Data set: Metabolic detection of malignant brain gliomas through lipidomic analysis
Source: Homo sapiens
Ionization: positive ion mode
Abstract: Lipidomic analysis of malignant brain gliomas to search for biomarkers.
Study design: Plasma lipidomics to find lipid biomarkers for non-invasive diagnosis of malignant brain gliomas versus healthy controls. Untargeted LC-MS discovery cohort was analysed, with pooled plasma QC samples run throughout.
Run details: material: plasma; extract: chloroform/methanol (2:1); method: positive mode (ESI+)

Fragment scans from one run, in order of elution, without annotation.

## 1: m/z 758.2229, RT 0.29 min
Weak, up to 25%: 149.045, 184.073, 281.052, 283.028, 285.010, 300.061, 355.072, 415.037, 440.178, 503.108, 642.999, 700.391, 731.785
Strong, over 25%: 73.048, 91.058, 167.055, 225.043, 239.095, 299.062, 344.977, 359.028, 429.090

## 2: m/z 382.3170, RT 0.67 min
Weak, up to 25%: 82.946, 138.907, 140.904, 142.948, 144.063, 186.912, 196.866, 198.863, 205.069, 206.894, 208.892, 222.888, 244.871, 246.867, 256.822, 266.878, 284.889, 288.860, 302.020, 304.827
Strong, over 25%: 80.949, 164.930

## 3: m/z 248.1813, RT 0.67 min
Weak, up to 25%: 60.073, 61.070, 80.949, 126.128, 127.125, 128.135, 130.063, 132.070, 134.077, 148.074, 152.088, 230.171
Strong, over 25%: 129.132, 130.142, 131.138, 248.181

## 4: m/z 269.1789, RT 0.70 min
Weak, up to 25%: 80.949, 82.946, 87.027, 92.017, 100.076, 115.022, 143.016, 160.043, 164.930, 208.873, 252.036
Strong, over 25%: 269.179

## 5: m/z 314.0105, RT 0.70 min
Weak, up to 25%: 62.983, 92.975, 96.922, 104.009, 118.993, 135.981, 137.004, 144.063, 164.931, 164.996, 182.025, 198.863, 204.991, 230.990, 297.005
Strong, over 25%: 80.949, 82.946, 136.965, 296.000, 314.011

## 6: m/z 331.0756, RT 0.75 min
Weak, up to 25%: 59.061, 80.949, 82.946, 142.949, 144.063, 147.053, 148.057, 162.076, 164.930, 184.040, 210.870, 217.105, 263.148, 273.034, 288.981, 289.984
Strong, over 25%: 331.076

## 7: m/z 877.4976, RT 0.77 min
Weak, up to 25%: 80.949, 204.158, 501.961, 502.034
Strong, over 25%: 877.498

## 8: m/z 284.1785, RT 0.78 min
Weak, up to 25%: 59.061, 64.978, 85.011, 87.027, 90.977, 92.017, 96.922, 98.919, 143.016, 158.964, 160.043, 164.931, 175.042, 243.110, 266.052
Strong, over 25%: 80.949, 115.022, 284.179

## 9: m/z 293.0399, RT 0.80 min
Weak, up to 25%: 80.949, 86.097, 96.922, 98.919, 104.992, 164.930, 186.912, 190.120, 210.870, 233.127, 235.180, 246.870
Strong, over 25%: 82.946, 293.041

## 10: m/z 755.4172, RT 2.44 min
Weak, up to 25%: 88.113, 755.418
Strong, over 25%: 59.061

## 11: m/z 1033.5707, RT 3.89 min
Weak, up to 25%: 301.141, 414.271, 551.407, 644.299, 942.539
Strong, over 25%: 413.267, 643.293

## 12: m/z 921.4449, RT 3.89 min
Weak, up to 25%: 110.876, 311.210, 343.118, 644.298, 713.794
Strong, over 25%: 301.142, 643.294

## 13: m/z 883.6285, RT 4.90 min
Weak, up to 25%: 127.112, 156.178, 160.132, 291.272, 301.141, 327.254, 349.236, 414.273, 494.356
Strong, over 25%: 413.267, 493.351

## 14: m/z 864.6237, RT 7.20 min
Weak, up to 25%: 60.082, 86.097, 125.000, 806.568, 807.571
Strong, over 25%: 184.074

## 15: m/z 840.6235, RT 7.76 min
Weak, up to 25%: 60.082, 86.097, 125.000, 185.077, 782.570, 783.570
Strong, over 25%: 184.074

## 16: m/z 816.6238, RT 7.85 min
Weak, up to 25%: 60.082, 86.097, 125.000, 758.573
Strong, over 25%: 184.074

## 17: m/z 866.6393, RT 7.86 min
Weak, up to 25%: 60.082, 69.900, 86.097, 125.000, 255.936, 534.062, 808.583, 809.592
Strong, over 25%: 184.074

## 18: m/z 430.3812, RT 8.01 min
Weak, up to 25%: 65.020, 134.902, 180.007, 205.123, 416.289
Strong, over 25%: 164.083, 165.091, 430.379

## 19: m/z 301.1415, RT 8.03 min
Weak, up to 25%: 88.113, 106.065, 272.289
Strong, over 25%: 301.142

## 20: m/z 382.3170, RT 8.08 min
Strong, over 25%: 59.061, 92.084, 102.128, 103.076, 141.066, 195.870, 310.755, 382.314

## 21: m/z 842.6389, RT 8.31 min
Weak, up to 25%: 60.082, 86.097, 125.000, 784.586, 785.577
Strong, over 25%: 184.074

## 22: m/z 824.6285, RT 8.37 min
Weak, up to 25%: 60.082, 86.097, 104.108, 125.000, 426.076, 737.921, 766.578
Strong, over 25%: 184.074

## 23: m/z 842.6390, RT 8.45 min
Weak, up to 25%: 62.999, 66.053, 86.097, 92.084, 125.000, 784.583, 801.417
Strong, over 25%: 184.074

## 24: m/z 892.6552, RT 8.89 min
Weak, up to 25%: 86.097, 125.000, 712.441, 834.601, 835.605
Strong, over 25%: 184.074

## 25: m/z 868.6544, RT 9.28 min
Weak, up to 25%: 86.097, 125.000, 810.604, 811.603
Strong, over 25%: 184.074

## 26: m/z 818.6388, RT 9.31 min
Weak, up to 25%: 60.082, 86.097, 125.000, 185.077, 760.586, 761.591
Strong, over 25%: 184.074

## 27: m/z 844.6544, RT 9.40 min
Weak, up to 25%: 60.081, 86.097, 90.087, 125.000, 451.765, 489.517, 496.734, 512.347, 731.420, 786.599
Strong, over 25%: 184.074

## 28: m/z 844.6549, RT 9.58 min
Weak, up to 25%: 60.082, 86.097, 92.084, 125.000, 185.078, 786.602, 787.604
Strong, over 25%: 184.074

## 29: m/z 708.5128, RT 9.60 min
Weak, up to 25%: 57.071, 94.920, 132.169, 137.163, 206.894, 242.124, 295.805, 371.172, 384.144, 440.207, 496.269, 529.284, 664.458, 670.690, 692.815
Strong, over 25%: 327.077, 383.141, 439.204, 495.267, 551.331, 607.394, 663.453

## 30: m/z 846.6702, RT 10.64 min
Weak, up to 25%: 60.082, 86.097, 125.000, 788.618, 789.616
Strong, over 25%: 184.074
